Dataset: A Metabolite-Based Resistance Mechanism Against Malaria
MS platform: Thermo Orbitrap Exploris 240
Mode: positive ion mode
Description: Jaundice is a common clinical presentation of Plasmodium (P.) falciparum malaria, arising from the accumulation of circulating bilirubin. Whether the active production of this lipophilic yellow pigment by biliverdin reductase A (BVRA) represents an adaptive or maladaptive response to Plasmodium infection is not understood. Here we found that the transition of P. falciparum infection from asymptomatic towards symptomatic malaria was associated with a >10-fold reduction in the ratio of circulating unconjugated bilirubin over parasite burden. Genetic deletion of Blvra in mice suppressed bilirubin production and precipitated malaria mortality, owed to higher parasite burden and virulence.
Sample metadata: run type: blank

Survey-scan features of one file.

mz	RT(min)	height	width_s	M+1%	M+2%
363.310	10.96	1.2e4	11	-	-
280.993	10.96	1.1e4	7	-	-
225.196	10.96	1.0e4	24	-	-
155.081	10.96	9.4e3	10	-	-
197.041	10.98	5.3e4	7	-	-
251.021	10.98	2.8e4	6	-	-
152.074	10.98	2.5e4	9	-	-
232.050	10.98	2.1e4	7	-	-
213.015	10.98	1.9e4	7	-	-
259.011	10.98	1.5e4	7	-	-
331.118	10.98	1.4e4	155	-	-
250.023	10.98	1.3e4	8	-	-
298.966	10.98	1.3e4	6	-	-
524.360	10.98	1.1e4	11	-	-
267.953	10.98	1.1e4	6	-	-
186.112	10.98	1.0e4	59	-	-
289.935	10.99	1.0e4	8	-	-
453.397	10.99	1.0e4	47	-	-
167.081	10.99	1.0e4	7	-	-
172.106	11.01	1.2e4	56	-	-
98.060	11.02	1.1e4	41	-	-
571.460	11.04	1.2e4	37	-	-
557.445	11.04	1.0e4	8	-	-
156.113	11.04	1.0e4	40	-	-
268.175	11.05	1.0e4	58	-	-
191.154	11.05	9.7e3	11	-	-
332.321	11.07	9.9e3	15	-	-
366.285	11.07	9.8e3	8	-	-
310.230	11.07	9.5e3	18	-	-
103.131	11.07	9.5e3	10	-	-
237.945	11.08	2.3e4	55	-	-
179.063	11.08	1.0e4	12	-	-
502.347	11.08	1.0e4	10	-	-
218.974	11.10	1.5e4	93	-	-
330.227	11.10	1.1e4	19	-	-
230.175	11.10	1.0e4	11	-	-
212.164	11.12	1.1e4	65	-	-
173.117	11.13	1.1e4	121	-	-
377.326	11.13	1.0e4	17	-	-
301.875	11.13	9.7e3	29	-	-
106.086	11.15	1.5e4	17	-	-
304.895	11.15	1.3e4	121	-	-
216.207	11.15	1.2e4	36	-	-
286.237	11.15	9.9e3	21	-	-
173.107	11.15	9.5e3	66	-	-
296.258	11.15	9.5e3	13	-	-
302.196	11.16	1.6e4	132	-	-
393.297	11.16	1.2e4	64	-	-
498.399	11.16	1.2e4	5	-	-
214.180	11.16	1.1e4	153	-	-
97.039	11.16	1.1e4	34	-	-
257.222	11.18	1.7e4	82	-	-
258.929	11.18	1.3e4	93	-	-
292.887	11.18	1.3e4	52	-	-
177.113	11.18	1.2e4	64	-	-
284.170	11.18	1.1e4	19	-	-
243.206	11.18	1.1e4	34	-	-
307.892	11.19	2.5e4	47	-	-
453.397	11.19	1.1e4	53	-	-
342.212	11.19	1.0e4	13	-	-
288.289	11.21	1.0e4	24	-	-
227.175	11.21	1.0e4	23	-	-
182.981	11.22	1.5e4	102	-	-
361.365	11.22	1.3e4	96	-	-
215.983	11.22	1.1e4	15	-	-
163.123	11.22	9.7e3	30	-	-
183.945	11.22	9.5e3	14	-	-
400.305	11.24	1.9e4	619	-	-
384.310	11.24	1.2e4	172	-	-
242.925	11.24	1.2e4	53	-	-
685.202	11.25	1.4e4	286	-	-
436.399	11.25	1.2e4	58	-	-
96.922	11.25	1.2e4	62	-	-
112.050	11.25	1.1e4	50	-	-
171.006	11.25	1.1e4	56	-	-
658.508	11.25	9.8e3	10	-	-
200.164	11.27	1.3e4	8	-	-
308.279	11.27	9.9e3	54	-	-
187.107	11.27	9.4e3	18	-	-
245.935	11.28	1.1e4	16	-	-
221.114	11.28	9.6e3	22	-	-
354.248	11.30	1.1e4	31	-	-
352.245	11.30	1.1e4	21	-	-
524.360	11.30	1.0e4	9	-	-
350.846	11.30	1.0e4	16	-	-
156.113	11.30	1.0e4	24	-	-
300.253	11.30	9.3e3	20	-	-
367.268	11.32	1.1e4	23	-	-
284.187	11.32	9.8e3	11	-	-
163.965	11.32	9.3e3	29	-	-
497.423	11.33	1.1e4	15	-	-
103.131	11.33	1.1e4	16	-	-
308.091	11.35	3.9e4	10	-	-
332.343	11.36	1.1e4	38	-	-
557.444	11.36	9.6e3	13	-	-
370.279	11.36	9.6e3	10	-	-
187.107	11.36	9.4e3	13	-	-
363.310	11.38	1.1e4	23	-	-
183.945	11.38	1.1e4	19	-	-
196.133	11.38	1.0e4	9	-	-
